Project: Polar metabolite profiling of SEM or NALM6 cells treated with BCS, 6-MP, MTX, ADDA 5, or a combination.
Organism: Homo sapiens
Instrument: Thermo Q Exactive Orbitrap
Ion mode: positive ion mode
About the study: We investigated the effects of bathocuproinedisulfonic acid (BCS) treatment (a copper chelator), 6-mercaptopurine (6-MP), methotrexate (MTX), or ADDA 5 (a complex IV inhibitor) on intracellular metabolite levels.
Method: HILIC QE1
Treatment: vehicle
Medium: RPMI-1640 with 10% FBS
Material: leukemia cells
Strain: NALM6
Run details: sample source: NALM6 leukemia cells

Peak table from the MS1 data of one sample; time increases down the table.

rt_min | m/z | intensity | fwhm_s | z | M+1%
2.96 | 382.070 | 9.5e5 | 30 | - | -
2.96 | 491.104 | 8.4e5 | 19 | 1 | 24
2.96 | 228.097 | 7.6e5 | 14 | - | -
2.96 | 423.150 | 6.9e5 | 18 | - | -
2.96 | 167.092 | 6.9e5 | 40 | - | -
2.96 | 878.876 | 6.7e5 | 13 | - | -
2.96 | 371.108 | 5.3e5 | 22 | - | -
2.96 | 336.109 | 5.0e5 | 18 | - | -
2.96 | 394.124 | 4.3e5 | 21 | - | -
2.96 | 245.113 | 4.2e5 | 13 | - | -
2.96 | 200.055 | 4.1e5 | 16 | - | -
2.96 | 234.133 | 4.0e5 | 24 | - | -
2.96 | 253.081 | 3.6e5 | 24 | - | -
2.96 | 467.910 | 3.5e5 | 32 | - | -
2.96 | 120.048 | 3.3e5 | 13 | - | -
2.96 | 154.061 | 3.2e5 | 16 | - | -
2.96 | 498.879 | 3.0e5 | 26 | - | -
2.96 | 255.108 | 2.9e5 | 16 | - | -
2.96 | 396.140 | 2.8e5 | 29 | - | -
2.96 | 126.066 | 2.7e5 | 37 | - | -
2.96 | 284.124 | 2.7e5 | 24 | - | -
2.96 | 311.123 | 2.6e5 | 22 | - | -
2.96 | 157.035 | 2.5e5 | 6 | - | -
2.96 | 180.113 | 2.2e5 | 11 | - | -
2.96 | 502.243 | 2.1e5 | 57 | - | -
2.96 | 322.139 | 2.0e5 | 8 | - | -
2.96 | 354.074 | 2.0e5 | 19 | - | -
2.96 | 492.014 | 1.7e5 | 14 | - | -
2.96 | 283.056 | 1.6e5 | 19 | - | -
2.99 | 72.068 | 8.7e5 | 24 | - | -
2.99 | 257.112 | 8.3e5 | 30 | - | -
2.99 | 308.124 | 2.4e5 | 26 | - | -
2.99 | 386.162 | 2.0e5 | 8 | - | -
2.99 | 87.055 | 1.8e5 | 10 | - | -
3.02 | 80.020 | 3.5e5 | 11 | - | -
3.02 | 378.170 | 2.0e5 | 8 | - | -
3.04 | 102.055 | 9.5e5 | 14 | - | -
3.04 | 216.086 | 4.3e5 | 18 | - | -
3.04 | 235.069 | 2.3e5 | 18 | - | -
3.04 | 246.097 | 1.8e5 | 24 | - | -
